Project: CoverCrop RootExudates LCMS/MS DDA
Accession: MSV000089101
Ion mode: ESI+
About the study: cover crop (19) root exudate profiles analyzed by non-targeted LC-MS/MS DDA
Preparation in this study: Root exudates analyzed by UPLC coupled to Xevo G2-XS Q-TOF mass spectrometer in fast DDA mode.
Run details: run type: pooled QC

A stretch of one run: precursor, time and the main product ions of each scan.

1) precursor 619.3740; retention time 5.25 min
87.046(185); 89.057(340); 89.065(348); 99.053(211); 99.078(273); 117.098(138); 133.078(174); 133.086(1000); 143.104(132); 143.114(291); 161.113(167); 175.098(138); 177.112(498); 178.129(185); 182.093(102); 221.143(113); 222.155(105); 231.163(113); 239.148(211); 283.166(142); 290.055(109); 327.201(145); 363.247(160); 388.018(116); 406.827(175); 407.084(113); 438.307(109); 465.208(138); 489.142(134); 500.306(164); 509.888(120); 512.680(138); 536.221(156); 583.883(196); 604.908(120); 610.436(105)

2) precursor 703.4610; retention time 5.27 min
109.076(17); 216.139(14); 240.088(34); 256.165(22); 304.130(27); 372.258(47); 386.230(32); 411.106(14); 422.315(16); 494.724(21); 510.883(15); 529.845(15); 544.415(17); 545.445(16); 564.267(15); 571.695(22); 576.489(23); 580.411(19); 603.137(20); 630.473(24); 630.959(15); 644.784(18); 651.260(48); 657.337(38); 658.337(16); 660.944(19); 662.067(17); 668.005(17); 672.057(37); 677.491(27); 686.181(24); 691.157(17); 693.831(18); 695.800(33); 695.959(15); 703.466(1000)

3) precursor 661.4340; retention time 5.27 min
80.053(374); 224.134(575); 225.074(343); 367.165(374); 405.101(283); 406.118(333); 410.690(283); 411.120(273); 438.126(283); 491.844(505); 514.287(404); 534.729(616); 552.199(283); 560.909(303); 569.905(333); 580.400(283); 595.925(636); 599.276(283); 600.239(353); 606.917(586); 615.194(333); 620.376(394); 626.220(404); 630.023(586); 633.372(303); 639.462(1000); 640.411(313); 640.441(343); 652.471(464)

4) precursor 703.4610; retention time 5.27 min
270.142(12); 271.155(10); 310.161(11); 367.277(16); 368.155(18); 389.258(15); 526.075(11); 530.169(13); 534.250(18); 540.297(11); 566.424(13); 572.728(16); 587.194(10); 592.274(11); 602.126(14); 603.422(14); 630.943(12); 637.942(17); 638.438(12); 653.953(10); 657.335(19); 658.135(21); 662.432(15); 663.231(11); 664.865(19); 671.351(14); 681.424(15); 689.434(13); 693.508(12); 694.356(13); 694.506(14); 694.865(10); 695.004(17); 703.470(1000)

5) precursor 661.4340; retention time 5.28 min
133.089(278); 147.117(278); 221.172(247); 238.069(443); 282.700(392); 294.111(237); 318.192(268); 353.133(350); 406.296(526); 493.837(433); 506.307(350); 508.289(227); 524.641(237); 545.159(340); 567.426(453); 572.738(361); 573.094(422); 581.879(247); 582.322(361); 589.423(268); 591.976(319); 593.678(464); 599.438(1000); 601.661(237); 609.433(237); 611.393(463); 619.115(350); 630.981(309); 632.296(258); 633.335(247); 643.368(629); 644.303(258); 645.271(371); 651.462(350)

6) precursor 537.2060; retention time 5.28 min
114.089(54); 136.064(40); 140.042(77); 142.124(56); 171.111(109); 181.069(66); 194.051(69); 236.172(39); 251.134(45); 255.085(52); 272.242(50); 285.188(55); 286.199(51); 305.156(734); 305.170(233); 306.164(117); 324.702(103); 332.098(101); 350.736(52); 361.094(87); 376.112(1000); 407.165(45); 408.285(80); 408.780(81); 409.290(54); 420.031(41); 433.352(43); 464.815(61); 464.832(81); 466.325(56); 466.557(43); 469.254(44); 490.261(39); 490.666(83); 500.233(62)

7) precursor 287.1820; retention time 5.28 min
69.048(33); 78.033(97); 104.061(41); 105.070(35); 106.030(542); 111.084(35); 113.030(38); 122.101(32); 123.056(1000); 124.054(40); 124.061(39); 143.000(40); 145.062(38); 148.068(55); 149.124(41); 158.092(53); 172.057(61); 176.121(36); 187.087(190); 195.119(55); 197.076(32); 197.129(59); 199.084(55); 201.014(41); 205.074(46); 205.125(38); 205.137(103); 208.991(32); 221.100(131); 226.289(38); 242.113(46); 247.158(43); 247.164(120); 269.216(41); 270.178(67); 287.179(96)

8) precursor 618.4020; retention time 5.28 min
89.061(783); 99.082(377); 131.128(304); 133.086(1000); 143.110(225); 145.070(239); 173.056(246); 177.109(347); 177.118(505); 187.132(246); 231.169(283); 249.128(565); 266.142(333); 298.240(297); 320.241(246); 349.192(297); 365.200(239); 369.076(319); 410.080(210); 445.829(268); 456.220(312); 472.982(449); 493.253(290); 496.356(623); 497.076(855); 517.873(210); 524.011(391); 546.843(312); 563.404(297); 568.158(210); 573.982(217); 574.277(290); 591.382(246); 600.243(283); 609.921(587); 612.013(304)

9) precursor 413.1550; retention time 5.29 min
79.050(211); 87.064(349); 114.090(625); 142.124(178); 169.051(171); 169.102(316); 191.135(217); 196.154(428); 196.170(349); 210.149(171); 213.120(480); 227.173(178); 236.128(184); 244.067(184); 251.120(330); 251.133(348); 267.109(237); 267.124(257); 268.718(224); 272.132(178); 277.229(171); 279.176(296); 280.200(388); 285.054(362); 288.224(178); 300.087(184); 331.063(197); 331.194(361); 332.212(263); 354.132(211); 359.195(243); 372.235(230); 396.237(257); 396.307(1000); 397.335(217); 406.131(171)

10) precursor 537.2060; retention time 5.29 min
109.035(63); 196.144(99); 215.072(45); 217.109(48); 221.086(114); 228.153(65); 265.704(97); 271.137(48); 303.143(46); 305.138(65); 305.161(326); 306.164(139); 348.246(88); 351.736(74); 364.732(63); 368.981(46); 376.114(1000); 381.022(91); 407.798(188); 408.792(79); 414.239(54); 423.914(125); 425.091(69); 452.951(43); 464.819(93); 465.323(66); 465.341(64); 470.206(60); 470.286(57); 481.302(49); 493.865(66); 504.257(46); 513.888(54); 520.345(125); 528.900(56); 529.218(45)

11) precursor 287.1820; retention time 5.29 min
78.042(116); 85.101(42); 100.081(85); 100.117(106); 103.058(48); 105.046(168); 106.031(543); 106.051(69); 107.077(60); 107.091(42); 117.064(54); 118.922(46); 120.088(46); 123.058(1000); 128.030(40); 131.097(62); 149.021(40); 155.984(48); 174.090(112); 187.084(42); 187.096(79); 188.002(44); 188.095(42); 205.135(81); 211.190(48); 224.052(42); 229.104(54); 239.248(52); 258.099(46); 260.062(46); 269.085(71); 269.162(137); 269.174(116); 270.115(106); 270.210(48); 270.237(77)

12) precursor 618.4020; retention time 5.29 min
89.063(410); 99.048(99); 133.087(1000); 195.126(146); 239.155(196); 251.153(140); 307.150(72); 315.073(96); 330.221(80); 334.201(66); 362.429(77); 373.714(94); 387.698(143); 410.317(72); 456.238(107); 475.169(69); 502.803(77); 510.375(80); 510.391(66); 511.409(105); 519.797(107); 523.067(171); 529.991(72); 531.312(66); 537.263(94); 544.221(66); 547.413(94); 553.310(113); 558.395(102); 589.766(118); 600.141(69); 602.218(89); 602.235(66); 602.274(66); 610.453(99)

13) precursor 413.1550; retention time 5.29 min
55.056(174); 88.038(154); 92.062(194); 93.073(224); 114.088(917); 114.099(138); 115.097(333); 121.090(134); 125.092(144); 140.120(179); 155.076(189); 173.062(179); 177.073(149); 183.072(134); 196.176(224); 196.191(179); 202.084(129); 207.108(129); 230.229(189); 234.094(258); 239.108(144); 239.148(313); 245.139(258); 251.126(1000); 251.143(177); 252.105(144); 253.147(218); 255.092(214); 268.217(149); 277.098(303); 284.225(154); 285.122(139); 301.728(139); 324.222(184); 349.224(348); 395.167(233)

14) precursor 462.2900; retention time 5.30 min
100.120(463); 107.088(500); 114.094(500); 175.139(338); 185.120(350); 202.054(500); 228.163(588); 229.080(362); 229.095(625); 231.119(700); 241.153(388); 242.155(488); 247.170(575); 268.221(725); 274.703(375); 279.095(412); 315.092(588); 333.275(425); 340.758(450); 345.222(450); 347.705(1000); 357.308(388); 363.091(362); 368.794(350); 373.732(412); 391.140(525); 398.843(975); 402.125(338); 405.129(350); 408.306(600); 416.094(350); 417.189(987); 420.993(362); 422.107(350); 444.249(650)

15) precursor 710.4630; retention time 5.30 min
175.105(461); 177.107(365); 211.110(429); 267.179(540); 268.127(413); 273.138(429); 390.724(476); 410.172(445); 413.222(604); 414.123(397); 443.186(381); 447.273(381); 462.315(365); 463.973(461); 484.365(476); 496.243(429); 517.228(476); 536.083(556); 566.333(381); 584.363(445); 588.853(619); 615.068(810); 617.908(651); 631.958(1000); 638.417(445); 640.318(413); 654.491(572); 661.457(445); 667.955(572); 674.171(381); 674.917(381); 681.431(381); 691.308(461); 692.963(397); 693.358(524); 696.916(508)

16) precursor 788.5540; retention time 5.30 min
213.074(5); 379.860(7); 445.075(5); 485.291(11); 485.353(9); 493.351(6); 533.118(6); 536.067(6); 602.045(5); 612.033(5); 665.361(6); 695.500(5); 754.148(6); 773.530(7); 774.523(7); 788.559(1000)

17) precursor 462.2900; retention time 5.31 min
111.044(342); 114.090(1000); 123.950(395); 138.127(465); 144.051(640); 148.122(263); 155.130(386); 156.108(263); 196.173(369); 211.147(404); 219.159(325); 240.111(325); 247.997(412); 273.111(360); 275.723(298); 285.240(360); 309.253(360); 322.243(290); 323.249(358); 326.290(509); 331.175(298); 333.273(272); 361.172(298); 364.091(263); 389.810(298); 391.281(351); 393.786(272); 402.208(290); 408.960(728); 414.172(421); 416.783(631); 419.128(272); 446.361(290); 446.736(333)

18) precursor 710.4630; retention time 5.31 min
133.093(494); 242.147(313); 277.131(301); 317.193(301); 346.139(639); 347.180(578); 468.100(462); 489.977(301); 498.101(410); 536.297(386); 566.417(289); 575.026(566); 580.273(398); 581.332(313); 585.628(361); 602.142(410); 607.050(289); 610.032(325); 617.075(470); 617.784(337); 653.474(361); 653.926(337); 653.952(434); 659.947(361); 660.478(289); 664.374(289); 664.797(289); 666.223(289); 667.413(361); 668.320(325); 688.471(675); 693.437(1000); 693.498(373); 701.830(325); 703.349(398)

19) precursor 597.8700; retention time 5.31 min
114.092(62); 136.078(69); 184.069(764); 184.079(1000); 227.182(56); 231.161(60); 285.152(104); 353.292(127); 361.105(62); 373.176(62); 387.141(192); 422.251(118); 427.215(69); 430.293(58); 462.288(79); 465.348(62); 470.806(111); 480.706(65); 490.925(127); 497.138(79); 505.262(62); 511.862(116); 513.133(56); 523.305(58); 549.677(79); 556.892(102); 556.946(72); 557.219(97); 558.203(74); 562.369(95); 567.823(69); 580.421(103); 588.254(65); 588.887(72); 590.849(62)

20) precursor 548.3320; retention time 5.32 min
85.068(384); 99.051(564); 114.090(658); 114.102(581); 180.104(239); 183.067(376); 207.145(214); 216.075(308); 228.107(342); 261.116(214); 268.216(624); 269.169(214); 292.227(256); 313.188(256); 334.052(581); 354.195(274); 376.086(359); 388.728(359); 401.429(504); 419.367(290); 424.730(393); 426.337(222); 429.335(393); 433.820(222); 439.262(231); 447.374(1000); 470.252(239); 486.284(325); 489.248(222); 514.269(308); 519.379(436); 528.254(214); 532.280(265); 539.320(274); 539.903(376); 539.929(325)

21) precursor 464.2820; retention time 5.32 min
112.121(942); 114.091(971); 148.120(362); 160.092(377); 162.120(739); 173.125(377); 198.078(565); 210.149(710); 222.123(754); 241.160(507); 255.113(377); 265.082(565); 283.112(478); 305.227(435); 308.149(522); 318.271(435); 328.257(565); 330.000(1000); 336.264(998); 341.177(362); 341.260(594); 343.308(493); 347.209(449); 360.194(507); 381.042(377); 391.222(840); 410.298(580); 455.268(565)

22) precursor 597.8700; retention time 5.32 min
112.120(170); 124.999(135); 140.070(91); 184.068(735); 184.077(1000); 184.085(609); 246.124(180); 250.046(88); 298.071(88); 332.085(94); 332.220(113); 363.431(88); 374.158(117); 379.159(170); 394.081(110); 405.293(85); 418.725(91); 419.106(126); 447.302(91); 449.191(180); 450.705(126); 463.006(98); 472.859(148); 494.286(98); 499.122(120); 499.239(91); 505.125(94); 516.283(104); 537.416(91); 540.876(104); 553.210(183); 563.144(113); 569.255(126); 579.347(98); 580.166(110); 588.895(120)

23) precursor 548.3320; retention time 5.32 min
100.119(326); 114.094(432); 208.196(442); 209.073(263); 220.184(347); 225.223(263); 226.192(263); 252.119(274); 263.256(568); 293.138(316); 297.115(568); 301.256(274); 323.106(284); 326.276(274); 330.785(600); 414.265(674); 426.161(337); 435.106(1000); 439.944(263); 466.316(316); 467.271(800); 476.806(263); 484.325(842); 484.819(379); 485.335(263); 503.178(379); 508.274(274); 530.297(410); 537.117(547)

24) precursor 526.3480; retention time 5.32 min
96.092(315); 100.114(327); 114.087(399); 114.094(601); 133.104(286); 149.991(256); 182.159(381); 197.179(238); 220.182(244); 222.118(274); 228.163(1000); 268.213(286); 268.716(512); 291.723(238); 322.261(268); 323.244(702); 324.272(792); 324.753(599); 331.256(411); 332.240(268); 340.262(399); 341.250(451); 355.226(262); 381.293(518); 387.793(238); 388.288(262); 389.808(250); 390.309(240); 397.203(643); 397.303(405); 407.218(268); 426.210(268); 435.333(256); 444.214(274); 453.830(244); 454.343(272)

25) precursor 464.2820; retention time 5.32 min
89.063(222); 97.090(285); 100.119(332); 114.090(515); 128.080(230); 151.038(238); 156.129(364); 165.130(491); 191.126(261); 199.136(230); 200.122(222); 209.170(230); 213.104(364); 213.211(277); 220.189(206); 228.157(516); 237.113(245); 246.140(230); 263.011(594); 265.001(206); 265.111(635); 266.209(245); 269.112(206); 272.156(230); 274.721(206); 281.802(214); 304.245(356); 307.150(206); 354.230(459); 359.124(206); 366.248(293); 367.216(238); 402.299(285); 439.356(388); 454.329(238); 464.277(1000)

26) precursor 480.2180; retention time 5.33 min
114.097(170); 129.107(167); 150.034(164); 151.054(103); 194.154(105); 207.064(123); 207.079(216); 225.063(120); 252.094(105); 265.103(262); 303.691(102); 316.224(123); 334.241(733); 335.215(160); 353.237(484); 359.208(105); 360.130(182); 363.152(188); 363.187(379); 363.213(111); 398.102(108); 409.346(185); 420.169(130); 420.274(201); 422.114(136); 422.130(146); 423.248(179); 425.348(120); 436.732(182); 445.266(241); 446.255(303); 458.226(216); 463.283(1000); 464.251(620); 464.280(191); 480.219(287)

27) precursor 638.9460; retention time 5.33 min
186.059(161); 228.161(215); 341.251(121); 342.251(242); 358.277(116); 420.847(177); 510.372(198); 510.393(277); 510.882(172); 511.383(236); 511.419(118); 518.408(160); 564.399(132); 566.416(141); 566.433(168); 566.911(395); 567.416(116); 567.434(126); 567.941(188); 573.905(196); 575.435(134); 595.343(151); 621.448(177); 621.939(140); 629.970(414); 630.432(165); 630.466(686); 630.965(702); 638.945(1000)

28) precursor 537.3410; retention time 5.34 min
107.031(85); 114.092(325); 157.064(81); 210.193(91); 227.214(96); 228.157(96); 228.169(107); 241.196(94); 268.036(71); 269.199(91); 279.704(77); 297.157(71); 300.103(161); 303.711(77); 305.152(102); 306.157(152); 335.747(156); 344.269(81); 346.112(69); 351.742(201); 392.806(91); 408.281(1000); 408.781(139); 408.793(287); 409.290(87); 417.792(71); 458.240(69); 464.329(85); 464.346(133); 464.823(502); 465.326(130); 480.238(148); 480.768(100); 481.252(112); 507.378(130)

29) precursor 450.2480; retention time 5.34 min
58.042(122); 73.029(312); 80.056(803); 85.068(144); 89.058(393); 89.067(398); 102.068(1000); 114.093(320); 114.099(242); 124.080(918); 133.088(343); 135.081(141); 138.127(168); 198.115(122); 209.168(106); 210.149(255); 212.177(209); 213.192(125); 225.098(114); 238.178(127); 285.210(171); 291.950(149); 301.145(160); 305.273(122); 307.157(133); 315.120(135); 321.751(461); 322.739(136); 332.928(122); 351.192(371); 379.283(152); 379.784(119); 405.239(119); 407.231(119); 432.307(160); 433.256(241)

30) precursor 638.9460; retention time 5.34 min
114.087(172); 131.127(156); 209.168(239); 228.158(552); 341.246(1000); 389.818(185); 419.973(146); 429.836(185); 430.110(169); 438.341(175); 444.828(156); 453.333(296); 453.348(191); 494.888(162); 501.355(169); 502.386(193); 508.373(181); 508.981(197); 509.883(430); 510.382(285); 510.887(254); 516.868(242); 518.385(181); 518.404(213); 566.427(512); 566.917(745); 567.416(189); 573.907(436); 573.926(308); 574.408(204); 575.932(146); 584.139(178); 629.956(465); 630.454(826); 630.951(633); 630.974(353)
